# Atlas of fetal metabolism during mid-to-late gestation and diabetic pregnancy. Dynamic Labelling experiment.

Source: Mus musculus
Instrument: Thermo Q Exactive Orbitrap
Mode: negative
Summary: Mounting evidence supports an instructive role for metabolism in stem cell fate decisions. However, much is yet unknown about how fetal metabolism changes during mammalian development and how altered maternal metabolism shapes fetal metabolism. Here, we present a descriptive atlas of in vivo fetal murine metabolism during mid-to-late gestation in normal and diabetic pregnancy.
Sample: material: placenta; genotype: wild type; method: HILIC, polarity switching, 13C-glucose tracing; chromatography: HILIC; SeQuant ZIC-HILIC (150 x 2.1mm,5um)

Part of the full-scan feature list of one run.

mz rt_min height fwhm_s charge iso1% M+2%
152.9943 6.53 3.3e4 16 - - -
353.0886 6.53 3.1e4 16 - - -
198.0595 6.53 3.0e4 13 - - -
169.8326 6.53 2.3e4 13 - - -
242.1026 6.53 2.3e4 20 - - -
375.2891 6.53 1.7e4 25 - - -
455.3513 6.53 1.5e4 19 - - -
271.2273 6.53 1.4e4 31 - - -
190.0346 6.59 2.0e5 30 - - -
112.9866 6.59 1.9e5 20 - - -
294.9925 6.59 1.8e5 16 - - -
336.8974 6.59 1.5e5 17 - - -
209.0656 6.59 1.5e5 14 - - -
97.0030 6.59 1.4e5 13 - - -
114.0183 6.59 1.3e5 16 - - -
288.9083 6.59 1.2e5 13 - - -
102.0183 6.59 1.2e5 49 - - -
275.9345 6.59 1.1e5 13 - - -
209.9331 6.59 9.0e4 13 - - -
372.9695 6.59 8.8e4 33 - - -
390.9801 6.59 8.2e4 30 - - -
417.1786 6.59 8.1e4 13 - - -
406.9011 6.59 8.0e4 36 - - -
418.1111 6.59 7.9e4 10 - - -
260.9172 6.59 7.1e4 13 - - -
233.9232 6.59 6.8e4 13 - - -
363.0217 6.59 5.8e4 13 - - -
161.0554 6.59 5.7e4 13 - - -
197.0921 6.59 4.9e4 19 - - -
234.9206 6.59 4.8e4 10 - - -
136.8617 6.59 4.7e4 16 - - -
232.0930 6.59 4.6e4 20 - - -
293.9966 6.59 4.4e4 13 - - -
440.8709 6.59 4.3e4 13 - - -
130.0132 6.59 3.6e4 43 - - -
251.0027 6.59 3.5e4 20 - - -
105.0179 6.59 3.2e4 17 - - -
470.2242 6.59 2.7e4 13 - - -
302.0347 6.59 2.5e4 17 - - -
214.9944 6.64 1.3e5 10 - - -
224.0119 6.64 1.1e5 14 - - -
255.8213 6.64 6.7e4 20 - - -
250.9468 6.64 2.3e4 20 - - -
206.0457 6.70 9.2e4 14 - - -
141.9790 6.70 6.3e4 14 - - -
215.0461 6.70 6.3e4 20 - - -
328.9241 6.70 4.4e4 27 - - -
166.0605 6.70 3.1e4 26 - - -
275.0532 6.76 1.7e5 27 - - -
116.9271 6.76 1.5e5 33 - - -
194.9048 6.76 1.5e5 30 - - -
277.0501 6.76 6.0e4 24 - - -
377.1410 6.76 4.7e4 20 - - -
343.0498 6.76 3.8e4 17 - - -
239.0763 6.81 2.1e5 20 - - -
236.0766 6.81 1.8e5 17 - - -
206.1023 6.81 1.6e5 14 - - -
256.1125 6.81 1.4e5 14 - - -
307.0938 6.81 1.3e5 17 - - -
162.0669 6.81 1.3e5 17 - - -
198.9999 6.81 1.1e5 14 - - -
236.1131 6.81 1.0e5 17 - - -
191.0662 6.81 1.0e5 17 - - -
158.0420 6.81 9.9e4 17 - - -
292.0156 6.81 8.9e4 17 - - -
300.0012 6.81 8.5e4 14 - - -
320.0912 6.81 7.9e4 14 - - -
132.0561 6.81 7.7e4 17 - - -
403.5546 6.81 7.2e4 13 - - -
185.0113 6.81 7.2e4 17 - - -
176.0084 6.81 7.1e4 17 - - -
421.0273 6.81 7.1e4 17 - - -
302.0850 6.81 5.4e4 17 - - -
192.0502 6.87 2.1e5 13 - - -
140.0703 6.87 2.1e5 99 - - -
72.0077 6.87 2.0e5 13 - - -
412.0710 6.87 2.0e5 13 - - -
189.0029 6.87 1.7e5 23 - - -
310.0772 6.87 1.7e5 13 - - -
329.1378 6.87 1.6e5 13 - - -
427.1249 6.87 1.5e5 16 - - -
189.0869 6.87 1.4e5 16 - - -
572.0780 6.87 1.3e5 16 - - -
304.1336 6.87 1.3e5 13 - - -
200.0528 6.87 1.1e5 16 - - -
274.1765 6.87 9.7e4 16 - - -
245.1134 6.87 8.8e4 19 - - -
265.1472 6.87 8.6e4 40 - - -
212.0527 6.87 7.7e4 13 - - -
808.1159 6.87 6.4e4 13 - - -
161.0077 6.87 6.4e4 33 - - -
132.0288 6.87 6.4e4 19 - - -
289.0494 6.87 5.9e4 19 - - -
100.0390 6.87 5.8e4 16 - - -
136.9900 6.87 4.7e4 40 - - -
426.1288 6.87 3.9e4 22 - - -
261.0671 6.87 3.6e4 30 - - -
442.1218 6.87 3.6e4 23 - - -
126.0546 6.87 3.5e4 20 - - -
180.0323 6.87 3.2e4 23 - - -
